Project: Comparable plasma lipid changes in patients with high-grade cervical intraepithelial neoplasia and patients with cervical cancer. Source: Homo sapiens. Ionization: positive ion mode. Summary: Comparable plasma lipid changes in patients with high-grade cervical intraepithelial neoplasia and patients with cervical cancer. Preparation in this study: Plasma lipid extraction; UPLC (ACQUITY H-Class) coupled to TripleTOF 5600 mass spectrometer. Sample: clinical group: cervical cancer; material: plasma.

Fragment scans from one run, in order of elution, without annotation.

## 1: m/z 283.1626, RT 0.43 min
high (over 20%): 251.1809 247.1931 242.1125 241.9059 241.1572 238.9265 238.9069 177.1114 133.0842 89.0573.

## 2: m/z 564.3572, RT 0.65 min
high (over 20%): 564.3655 564.3588. mid (5 to 20%): 547.3209. low (up to 5%): 472.7772 459.2900 459.0599 451.4000 446.2934 432.9422 428.1811 422.8824 396.8362 133.0822 89.0584.

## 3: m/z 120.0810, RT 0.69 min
high (over 20%): 120.0836 120.0789. mid (5 to 20%): 118.0639 103.0559 103.0531 93.0653 92.0594 92.0553 91.0616 91.0509 80.0542 77.0453 53.0502 50.0229.

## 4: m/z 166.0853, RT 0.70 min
high (over 20%): 166.0874 166.0838 120.0836 120.0805. mid (5 to 20%): 149.0585 124.0846 103.0516.

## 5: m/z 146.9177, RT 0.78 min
high (over 20%): 146.9168. mid (5 to 20%): 102.9268. low (up to 5%): 130.0695 119.0530 87.9075.

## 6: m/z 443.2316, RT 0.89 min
high (over 20%): 443.2313. mid (5 to 20%): 398.9340. low (up to 5%): 385.1899 383.9099 383.8490 383.2430 383.1352 382.9969 382.9582 355.0808 144.9236 59.0707.

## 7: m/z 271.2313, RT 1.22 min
high (over 20%): 271.2331 197.9114 196.0118 181.1523 172.1005 85.1073 71.0872 59.0619.

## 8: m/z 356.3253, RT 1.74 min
high (over 20%): 356.3286 356.3233 59.0665. mid (5 to 20%): 339.2270 249.1815 59.0741 59.0600.

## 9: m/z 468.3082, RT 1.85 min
high (over 20%): 468.3099 468.3038 184.0737. mid (5 to 20%): 451.3651 184.0833 184.0660. low (up to 5%): 450.3121 450.2851 59.0652.

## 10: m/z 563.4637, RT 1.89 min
high (over 20%): 563.4573. mid (5 to 20%): 459.8725. low (up to 5%): 532.4182 519.8956 519.8279 519.7442 505.3250 501.9449 501.8437 501.8025 501.7329 59.0576.

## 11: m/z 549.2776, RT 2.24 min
high (over 20%): 549.2837 549.2771. mid (5 to 20%): 526.2872 488.2227. low (up to 5%): 491.2995 491.2682 490.2227 489.8036 489.2972 487.2117 429.1296 416.2529 414.3066 293.2252.

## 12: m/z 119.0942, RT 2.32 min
high (over 20%): 119.0919 91.0552 91.0511 60.0477. mid (5 to 20%): 87.1003 79.0614 77.0790 75.1010 65.0392 60.0423 59.0784 59.0708 57.0789.

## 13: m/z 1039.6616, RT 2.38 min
high (over 20%): 1039.6749 1039.6658 1039.6566 1039.6476. mid (5 to 20%): 1009.2769. low (up to 5%): 207.0264 105.1130.

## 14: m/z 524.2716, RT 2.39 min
high (over 20%): 524.2737 524.2673. mid (5 to 20%): 481.2492 481.2213. low (up to 5%): 81.0512.

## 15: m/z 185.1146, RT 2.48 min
high (over 20%): 185.1180 185.1123. mid (5 to 20%): 170.1011 144.0592 84.0782 58.0662.

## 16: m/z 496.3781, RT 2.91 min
high (over 20%): 494.7978 478.3304 184.0720 104.1074.

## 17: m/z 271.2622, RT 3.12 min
high (over 20%): 271.2614. low (up to 5%): 149.1295 59.0588 55.0541.

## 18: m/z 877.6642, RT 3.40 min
high (over 20%): 877.6666. low (up to 5%): 815.6846 787.9761 785.1508 773.1262 753.9923 753.7634 732.4076 133.0906.

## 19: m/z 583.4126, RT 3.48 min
high (over 20%): 583.4151 583.4083. mid (5 to 20%): 565.4278 565.4210 565.4109 565.4009 319.2447. low (up to 5%): 581.5737.

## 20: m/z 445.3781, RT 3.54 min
high (over 20%): 445.3758 429.0686 333.0975 59.0665 59.0600.

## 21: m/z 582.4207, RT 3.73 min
high (over 20%): 582.4232 582.4164 524.3936 524.3807 524.3710 524.3612 524.3547 524.3483. mid (5 to 20%): 506.3806 506.3457 184.0777.

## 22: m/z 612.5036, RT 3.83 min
high (over 20%): 612.5110 612.5040 612.4970. mid (5 to 20%): 595.4899.

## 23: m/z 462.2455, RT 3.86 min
high (over 20%): 462.2442 445.1422 445.1333 445.1124 445.1064 429.0881 429.0822 341.0105. mid (5 to 20%): 304.2624.

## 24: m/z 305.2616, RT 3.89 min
high (over 20%): 305.2592 113.0597. mid (5 to 20%): 245.1714 57.0692.

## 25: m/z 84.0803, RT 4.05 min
high (over 20%): 84.0835 84.0796. mid (5 to 20%): 67.0601.

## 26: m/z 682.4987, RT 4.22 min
high (over 20%): 682.5000 682.4890. mid (5 to 20%): 59.0674.

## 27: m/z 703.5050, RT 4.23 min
high (over 20%): 703.5104 703.4954. mid (5 to 20%): 701.7950 701.3048 694.9883 685.8556.

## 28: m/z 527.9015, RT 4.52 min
high (over 20%): 527.8968 519.3776. mid (5 to 20%): 518.8754 177.1098. low (up to 5%): 522.4830 521.3146 520.2570 106.0903.

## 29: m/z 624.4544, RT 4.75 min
high (over 20%): 624.4612 624.4506. mid (5 to 20%): 431.3954.

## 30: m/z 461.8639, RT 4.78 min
high (over 20%): 461.8632 461.8571 445.1319 445.1200 445.1111 445.1051 429.0985 429.0868 429.0780. mid (5 to 20%): 453.3462 341.0222 318.6953.

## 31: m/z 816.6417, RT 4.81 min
high (over 20%): 816.6394 816.6313. low (up to 5%): 117.1129.

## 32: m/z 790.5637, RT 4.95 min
high (over 20%): 790.5652 790.5533. mid (5 to 20%): 788.1716 772.5539. low (up to 5%): 184.0698.

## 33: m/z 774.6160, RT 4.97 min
high (over 20%): 774.6226 774.6147. mid (5 to 20%): 730.8968 713.0014 712.8958 712.8278 712.7750 712.6958 691.4845 691.4213 686.8925 683.4789 504.9038 135.0870.

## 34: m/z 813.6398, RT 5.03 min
high (over 20%): 813.6450 813.6369. mid (5 to 20%): 184.0775.

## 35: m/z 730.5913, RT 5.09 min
high (over 20%): 730.5981 730.5867. mid (5 to 20%): 728.3162 670.9405 664.8572 652.8605 642.9418 642.8809 627.1655 133.0826 81.0409.

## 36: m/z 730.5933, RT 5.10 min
high (over 20%): 730.5970 730.5894. low (up to 5%): 686.8982 686.7797 671.3934 59.0707.

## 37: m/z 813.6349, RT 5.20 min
high (over 20%): 813.6470 813.6389 813.6309. mid (5 to 20%): 796.5251.

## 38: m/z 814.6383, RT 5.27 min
high (over 20%): 814.6387 814.6266 796.5570 796.5450 796.5211 778.5087.

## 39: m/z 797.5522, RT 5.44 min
high (over 20%): 797.5540 797.5460 779.5101. mid (5 to 20%): 779.5535 779.5298 134.0036.

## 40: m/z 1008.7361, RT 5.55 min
high (over 20%): 1008.7393 1008.7258. mid (5 to 20%): 978.0402 964.7766. low (up to 5%): 584.9022.

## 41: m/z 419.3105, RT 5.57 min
high (over 20%): 419.3061 293.1771 275.1591 149.0207 127.1472 85.1008.

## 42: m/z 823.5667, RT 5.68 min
high (over 20%): 823.5746 823.5665 823.5543 805.5698. mid (5 to 20%): 805.5578 805.5497 805.5417 805.5297 805.5137. low (up to 5%): 185.0738.

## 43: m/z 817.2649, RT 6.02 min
high (over 20%): 817.6606 817.6485 817.6364 817.6283 817.6202 817.6082 817.5960 817.5880 817.5677 817.2890 817.2769 817.2567 817.2486 817.2365.

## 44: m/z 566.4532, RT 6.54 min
high (over 20%): 566.4611 566.4510. mid (5 to 20%): 478.4736 463.2216 460.9013 442.7950 441.0041 437.9622 437.2380 405.1418 288.0879 192.0114 104.1030 88.1132.

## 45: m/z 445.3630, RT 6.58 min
high (over 20%): 445.3612 428.3873 428.3785 428.3727 428.3639 186.1152 59.0619.

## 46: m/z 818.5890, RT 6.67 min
high (over 20%): 818.5782. mid (5 to 20%): 800.5885 800.5765 800.5645 784.5706.

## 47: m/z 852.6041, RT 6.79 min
high (over 20%): 852.6066 834.5997. mid (5 to 20%): 834.5875 834.5590.

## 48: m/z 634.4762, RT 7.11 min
high (over 20%): 634.4754. low (up to 5%): 572.8707 528.9133 528.8840 528.8353 518.8657 513.7546 508.7678 503.0222 476.5493 470.3394 457.1923 419.8586 380.9067.

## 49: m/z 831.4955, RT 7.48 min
high (over 20%): 831.4994. low (up to 5%): 104.1015.

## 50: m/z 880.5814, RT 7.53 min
high (over 20%): 880.5874 880.5790. mid (5 to 20%): 863.4978 859.5374 599.5198 184.0640.

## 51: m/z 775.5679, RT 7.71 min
high (over 20%): 775.5728 775.5649 775.5571. low (up to 5%): 184.0677 166.0600.

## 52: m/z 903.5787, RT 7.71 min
high (over 20%): 903.5905 903.5820 886.5641 886.5557 886.5430 886.5305 626.5386 626.5280 626.5209 626.5138 626.5032.

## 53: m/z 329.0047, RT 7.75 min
high (over 20%): 329.0047 252.9982 252.9914 174.9913 174.9876. mid (5 to 20%): 252.9870 251.0020 250.9975 176.9875 176.9837 98.9837 98.9808 59.0654.

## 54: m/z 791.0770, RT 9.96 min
high (over 20%): 791.0778 791.0698 775.5925 775.5847. mid (5 to 20%): 776.5923 775.6161 766.5649.

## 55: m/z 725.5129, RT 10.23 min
high (over 20%): 725.5141 725.5027 721.5123 721.4971 665.4563 665.4454. mid (5 to 20%): 721.5388 665.4781 665.4672.

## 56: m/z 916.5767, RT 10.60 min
high (over 20%): 916.5826 916.5698 835.6198 835.5953 835.5790.

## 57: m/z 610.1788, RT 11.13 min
high (over 20%): 610.1828 610.1758. mid (5 to 20%): 593.5109 593.1461 355.0714. low (up to 5%): 102.9977.

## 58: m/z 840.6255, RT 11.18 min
high (over 20%): 840.6346 840.6223 840.6141 836.6126 836.6044 836.5963. mid (5 to 20%): 782.6090 782.5774.

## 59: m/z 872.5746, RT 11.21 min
high (over 20%): 872.5848 872.5681 814.6244 814.6042 813.6125.

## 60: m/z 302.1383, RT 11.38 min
high (over 20%): 302.1380. mid (5 to 20%): 285.2700 285.2175 241.9923. low (up to 5%): 260.0544 249.1503 243.0242 242.9581 241.1556 98.9697 88.1173.

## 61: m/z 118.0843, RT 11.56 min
high (over 20%): 118.0857 118.0826 86.1036 86.0971 86.0944. mid (5 to 20%): 101.1219 101.1176 76.0788 72.0831 58.0705. low (up to 5%): 57.8984.

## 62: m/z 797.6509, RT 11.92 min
high (over 20%): 797.6604 797.6404. mid (5 to 20%): 184.0688.

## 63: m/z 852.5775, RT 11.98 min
high (over 20%): 852.5872 852.5707 794.6169 794.6090 794.5970 794.5851.

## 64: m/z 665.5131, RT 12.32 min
high (over 20%): 665.5088. low (up to 5%): 149.0205.

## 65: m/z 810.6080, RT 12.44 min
high (over 20%): 810.6073 810.5992 752.5720 752.5643 752.5488. mid (5 to 20%): 752.5333.

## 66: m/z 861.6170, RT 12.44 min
high (over 20%): 861.6122. low (up to 5%): 800.0742 788.6534 444.2291 403.4172.

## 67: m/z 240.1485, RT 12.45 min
high (over 20%): 240.1491 197.1014 137.1355 127.0898 85.0382. mid (5 to 20%): 83.0873.

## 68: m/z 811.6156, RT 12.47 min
high (over 20%): 811.6168 811.6047 753.5525. mid (5 to 20%): 753.5757 59.0630.

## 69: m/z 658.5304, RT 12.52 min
high (over 20%): 658.5376 658.5231. mid (5 to 20%): 570.9285 552.8970 534.8214 510.8994 497.3728 494.1200 448.0220 309.1949 227.2046 189.1596 133.0875 59.0662.

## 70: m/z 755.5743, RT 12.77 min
high (over 20%): 755.5790 755.5713. mid (5 to 20%): 693.2247 670.5756 614.5701 614.5281 613.5793 364.1941 352.2359.

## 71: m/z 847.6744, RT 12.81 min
high (over 20%): 847.6839 847.6716 847.6633 789.6374 789.6295 789.6176 789.5977.

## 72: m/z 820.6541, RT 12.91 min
high (over 20%): 820.6611 820.6530 762.6155 762.6077 762.5999 762.5882 762.5765 762.5491. mid (5 to 20%): 762.6272.

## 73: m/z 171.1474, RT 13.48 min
high (over 20%): 171.1511 171.1474. mid (5 to 20%): 89.0719 72.0445. low (up to 5%): 112.1077 55.0550.

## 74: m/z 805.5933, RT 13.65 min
high (over 20%): 805.6975 805.6815 805.6694 805.6534 805.6454 805.6374 805.6293 805.6173 805.6093 805.6013 805.5933 805.5772 805.5652 805.5572.

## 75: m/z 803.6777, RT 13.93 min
high (over 20%): 803.6873 803.6713 641.6251.

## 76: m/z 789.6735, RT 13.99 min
high (over 20%): 789.6816 789.6736 789.6617. mid (5 to 20%): 184.0606.

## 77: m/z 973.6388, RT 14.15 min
high (over 20%): 973.7728 973.7419 973.7332 973.7155 973.7067 973.6935 973.6758 973.6670 973.6582 973.6406 973.6273 973.6185 973.6097 973.5876.

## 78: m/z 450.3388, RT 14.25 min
high (over 20%): 450.3400 59.0662. low (up to 5%): 60.0826 60.0672 60.0629 60.0585.

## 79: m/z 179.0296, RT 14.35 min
high (over 20%): 179.0309 179.0272 137.9990. mid (5 to 20%): 161.9980 137.9940 120.9881 120.9710.

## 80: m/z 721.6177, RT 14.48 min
high (over 20%): 721.6473 721.6321 721.6170 721.6056 721.5980 721.5866 721.5714 721.5411 721.5335 721.5145 721.5069 721.4993 721.4879 721.4500.

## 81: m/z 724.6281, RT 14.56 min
high (over 20%): 724.6376 724.6300 724.6186. mid (5 to 20%): 371.3684 59.0673. low (up to 5%): 706.6654 370.3481 369.3536 59.0630.

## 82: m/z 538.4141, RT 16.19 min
high (over 20%): 538.4114. mid (5 to 20%): 536.5051 521.1276.

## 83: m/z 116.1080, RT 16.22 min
high (over 20%): 74.0992. mid (5 to 20%): 72.0820. low (up to 5%): 88.1120.

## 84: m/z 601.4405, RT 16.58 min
high (over 20%): 601.4464 601.4326. mid (5 to 20%): 592.9217.

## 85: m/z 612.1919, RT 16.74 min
high (over 20%): 612.1978 612.1907 612.1838. mid (5 to 20%): 357.0839.

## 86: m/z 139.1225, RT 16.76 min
high (over 20%): 139.1253 139.1203 97.0757. mid (5 to 20%): 97.0813 96.9908 95.0663 85.0359 83.0889 83.0452 81.0742 80.9483 79.0602 66.0389 56.0525.

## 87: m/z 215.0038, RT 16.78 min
high (over 20%): 183.1435 173.0940 157.0321 156.9507 131.0790 127.1107 64.9799 59.0718 59.0609.

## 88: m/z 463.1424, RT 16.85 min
high (over 20%): 463.1486 446.1311 446.1162 446.1103 430.0883 342.0249.

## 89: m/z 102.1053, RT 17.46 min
high (over 20%): 74.1003 74.0979 60.0839 60.0489 58.0684. mid (5 to 20%): 72.0819 58.0727.

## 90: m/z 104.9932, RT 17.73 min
high (over 20%): 104.9959 104.9901. mid (5 to 20%): 103.0491 88.0390 79.0589 77.0443 77.0418 77.0381 73.0858 62.9886.

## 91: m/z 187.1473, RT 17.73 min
high (over 20%): 187.1463 169.9669 169.9633 145.0958 127.9565 127.9517 104.9901 88.0218. mid (5 to 20%): 105.0495.
